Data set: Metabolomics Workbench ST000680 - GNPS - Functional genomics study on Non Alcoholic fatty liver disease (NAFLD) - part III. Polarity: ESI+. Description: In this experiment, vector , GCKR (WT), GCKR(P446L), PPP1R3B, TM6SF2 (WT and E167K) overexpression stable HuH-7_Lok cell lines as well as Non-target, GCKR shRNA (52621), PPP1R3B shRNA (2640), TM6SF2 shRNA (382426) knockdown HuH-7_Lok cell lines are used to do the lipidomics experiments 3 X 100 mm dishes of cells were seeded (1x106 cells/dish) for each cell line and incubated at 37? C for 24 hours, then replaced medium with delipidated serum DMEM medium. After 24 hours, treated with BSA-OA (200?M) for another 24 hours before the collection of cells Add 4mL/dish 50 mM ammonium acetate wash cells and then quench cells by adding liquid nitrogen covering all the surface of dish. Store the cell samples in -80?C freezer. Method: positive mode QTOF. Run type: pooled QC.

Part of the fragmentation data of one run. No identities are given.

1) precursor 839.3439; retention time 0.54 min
425.1357[36]
453.1666[100]
839.3405[13]

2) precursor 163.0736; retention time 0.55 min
51.0278[6]
77.0396[45]
91.0518[5]
105.0337[97]
115.0602[8]
163.0753[100]

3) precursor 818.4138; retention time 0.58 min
119.0848[10]
281.1388[5]
387.1799[29]
404.2060[16]
415.2131[100]
432.2397[54]
818.4154[32]

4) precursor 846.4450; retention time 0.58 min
119.0857[12]
281.1391[9]
415.2125[100]
432.2391[50]
846.4463[23]

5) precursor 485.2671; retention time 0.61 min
71.0611[27]
124.9929[1]
425.1148[3]
425.1404[1]
432.3253[1]
468.3555[2]
468.3871[1]
485.2637[100]

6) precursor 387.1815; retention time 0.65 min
105.0697[33]
121.0645[5]
175.0140[36]
231.0781[5]
275.0679[10]
331.1306[100]

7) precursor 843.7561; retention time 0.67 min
135.0763[5]
415.2090[14]
415.2250[9]
416.2079[6]
416.2307[5]
429.1589[8]
429.2279[13]
429.2554[4]
429.2812[7]
432.2179[6]
432.2384[10]
432.2543[4]
433.2387[4]
437.1943[12]
453.1676[100]
453.2004[15]
454.1555[5]
455.1856[11]
456.1527[10]

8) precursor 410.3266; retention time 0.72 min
195.1227[10]
339.2683[8]
357.2804[100]
375.2947[19]
393.2932[8]
393.3304[5]
410.3278[39]

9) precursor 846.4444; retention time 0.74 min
119.0856[10]
281.1392[7]
415.2127[100]
432.2398[39]
846.4471[18]

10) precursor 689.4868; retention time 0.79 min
274.2749[100]
275.2770[65]
411.1797[5]
415.2136[8]
416.2187[6]
437.1897[15]
438.1928[6]
453.1720[12]
689.4940[49]

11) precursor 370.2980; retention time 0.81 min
59.0603[1]
60.0821[1]
81.0706[1]
83.0478[1]
85.0303[8]
88.1153[1]
109.0989[1]
129.0644[1]
144.1013[1]
175.0153[1]
187.1540[1]
191.1766[2]
209.1881[1]
231.2061[1]
257.0568[1]
257.0700[1]
258.0570[1]
261.1469[1]
307.2611[3]
311.2192[4]
313.1176[5]
314.1243[17]
317.2534[2]
335.2574[5]
352.2561[1]
353.1852[1]
353.2723[5]
370.2955[100]

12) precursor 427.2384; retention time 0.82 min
59.0629[18]
89.0578[1]
230.2563[2]
307.1228[1]
374.2665[1]
392.2757[1]
410.2887[5]
410.3269[1]
427.2360[100]

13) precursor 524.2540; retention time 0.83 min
331.1310[9]
387.1915[6]
395.0996[16]
433.1575[4]
451.1632[100]
507.2250[7]
524.2574[20]

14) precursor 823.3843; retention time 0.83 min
409.1741[25]
437.1942[100]
453.1699[6]
455.1699[5]
823.3789[77]

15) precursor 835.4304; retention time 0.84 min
420.2008[5]
421.2181[100]
437.1936[43]

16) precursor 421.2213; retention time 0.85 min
142.0733[1]
153.0726[4]
185.1007[1]
198.1257[1]
287.1486[13]
321.1479[1]
361.1763[1]
361.1884[1]
368.3358[1]
372.2591[3]
385.3191[1]
386.2699[1]
403.3253[3]
421.2155[100]

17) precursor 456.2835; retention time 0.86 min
59.0629[61]
60.0659[6]
88.1134[100]
156.1379[9]
279.2356[6]
305.2526[6]
321.2478[7]
357.3153[8]
361.3185[5]
367.3026[6]
375.3227[12]
375.3370[13]
385.3106[29]
389.2536[5]
397.1962[6]
403.3203[60]
421.3311[100]
439.3401[80]
454.7347[8]

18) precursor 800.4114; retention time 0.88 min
119.0865[9]
281.1396[8]
313.1228[9]
369.1842[60]
386.2076[39]
415.2107[100]
432.2389[37]
449.1509[14]
449.1685[7]
522.2367[18]
800.4152[48]

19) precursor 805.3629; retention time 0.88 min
391.1800[11]
437.1943[100]

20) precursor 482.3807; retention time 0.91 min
279.2327[8]
297.2365[6]
305.2386[4]
313.2482[5]
351.2525[5]
383.3275[7]
387.3240[15]
393.3194[8]
401.3413[24]
405.3355[5]
411.3301[31]
419.3532[7]
429.3371[64]
447.3483[93]
465.3599[100]
482.3867[41]

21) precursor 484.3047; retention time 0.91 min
88.1130[28]
291.2272[1]
349.2737[2]
387.3427[1]
389.3456[4]
395.3356[1]
403.3552[13]
413.3425[12]
431.3498[21]
449.3645[22]
467.3125[2]
467.3717[18]
484.3018[100]

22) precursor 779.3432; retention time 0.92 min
365.1357[79]
437.1937[100]
779.3516[28]

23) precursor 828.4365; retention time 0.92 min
119.0853[13]
247.1270[6]
263.1271[25]
397.2021[100]
414.2305[81]
415.2078[27]
432.2335[19]
432.2521[13]
828.4396[28]

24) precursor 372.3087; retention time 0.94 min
59.0625[4]
59.0688[2]
60.0638[1]
60.0821[1]
85.0295[10]
119.0830[2]
120.0855[2]
133.0612[2]
133.0731[2]
142.0711[1]
151.1212[2]
157.1036[1]
158.1004[1]
159.1174[1]
165.1292[1]
186.1330[1]
187.1113[2]
269.2687[1]
295.2344[2]
305.1770[1]
309.2728[2]
313.2430[5]
316.1365[1]
319.2595[8]
323.1803[1]
323.2106[1]
337.1838[8]
337.2158[1]
337.2383[2]
337.2725[7]
355.0930[2]
355.1118[6]
355.1857[4]
355.2523[5]
355.2843[5]
372.3114[100]

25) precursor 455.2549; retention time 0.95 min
59.0622[18]
401.3164[1]
455.2534[100]

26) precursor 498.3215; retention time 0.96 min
71.0840[2]
100.1129[5]
101.0727[2]
101.1050[3]
102.1287[32]
133.0658[2]
186.2148[1]
195.0420[3]
283.1781[7]
291.2412[3]
295.2328[3]
313.1106[2]
372.9928[8]
397.1286[4]
399.3255[2]
409.3098[7]
425.1183[10]
435.3367[4]
438.2016[3]
445.3513[9]
463.3557[30]
481.1665[16]
481.2312[4]
481.3575[22]
481.3740[3]
498.3197[100]

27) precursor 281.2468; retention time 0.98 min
95.0856[5]
105.0684[5]
107.0836[5]
122.0290[4]
123.0301[6]
123.1163[5]
133.0635[45]
149.0234[47]
150.0253[73]
151.0276[100]
163.1463[7]
205.0873[6]
206.0921[14]
207.0911[24]
245.2188[5]
263.2336[8]
281.2481[37]

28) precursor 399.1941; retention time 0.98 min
83.0514[4]
119.0849[25]
129.0707[5]
175.0159[5]
227.0449[9]
235.1513[9]
287.0674[26]
317.1126[8]
343.1330[97]
381.3215[7]
399.1953[100]

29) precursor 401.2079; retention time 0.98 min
59.0625[45]
88.1119[20]
89.1167[5]
133.0619[2]
188.1127[2]
233.1098[3]
240.1362[2]
338.1822[3]
345.1514[2]
401.2063[100]

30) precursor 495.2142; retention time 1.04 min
86.0975[1]
104.1064[3]
184.0723[27]
185.0759[8]
312.2584[3]
435.1630[4]
437.1943[2]
477.3197[6]
495.2150[100]

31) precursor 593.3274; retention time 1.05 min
88.1125[16]
104.1116[37]
275.2376[30]
281.1096[23]
315.1935[73]
335.1261[100]
407.1851[37]
487.2030[20]
513.4102[52]
513.4294[52]
531.1161[31]
533.1837[32]
533.2114[21]
533.2798[42]
535.3875[42]
575.4349[66]

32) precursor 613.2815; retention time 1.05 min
301.1425[14]
335.1253[100]
596.1701[6]
613.2823[18]

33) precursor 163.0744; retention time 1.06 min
77.0388[47]
105.0324[80]
133.0742[6]
163.0757[100]

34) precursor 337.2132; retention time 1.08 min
59.0624[45]
119.0891[2]
133.0658[9]
159.1174[2]
187.1103[2]
279.0941[3]
337.2139[100]

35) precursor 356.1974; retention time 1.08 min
119.0865[5]
121.1011[4]
129.0674[9]
171.1156[5]
227.0475[34]
279.1984[10]
283.1089[64]
303.2379[4]
321.2448[25]
321.2793[17]
339.1730[100]
339.2455[26]
339.2722[9]
356.1958[13]

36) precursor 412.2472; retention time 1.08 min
83.0884[4]
88.1116[16]
95.0518[4]
100.1104[43]
100.1173[16]
102.1286[12]
133.0638[16]
149.0207[7]
199.1150[2]
245.1150[27]
262.0443[13]
293.1908[21]
318.2969[5]
331.3009[7]
359.2824[5]
359.2971[27]
377.2599[25]
377.2848[8]
377.3043[24]
377.3305[16]
394.2872[5]
395.2743[5]
395.2894[7]
395.3147[21]
412.2482[100]

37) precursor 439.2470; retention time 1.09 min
59.0635[8]
83.0521[6]
119.0862[100]
133.0668[17]
133.1035[6]
261.1126[48]
263.1148[6]
277.1165[4]
305.1821[12]
338.2080[15]
338.2192[5]
367.3229[8]
379.0579[8]
379.1815[8]
385.2964[8]
421.3079[14]
421.3788[11]

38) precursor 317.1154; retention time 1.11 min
83.0872[3]
141.1269[3]
165.1699[3]
246.2329[5]
254.2530[5]
256.9641[6]
264.2466[2]
281.2411[7]
282.2120[4]
282.2510[57]
299.2499[3]
299.2703[3]
300.2614[30]
317.1145[100]

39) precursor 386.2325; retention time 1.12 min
74.0975[7]
88.1120[6]
119.0839[9]
133.0634[4]
159.0804[15]
173.1311[10]
201.1266[11]
215.1423[37]
219.1354[19]
313.1197[100]
333.2802[8]
351.2877[11]
369.1875[51]
369.2912[6]

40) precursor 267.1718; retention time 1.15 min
80.9747[5]
98.9850[100]
155.0447[24]
211.1072[25]
267.1717[63]
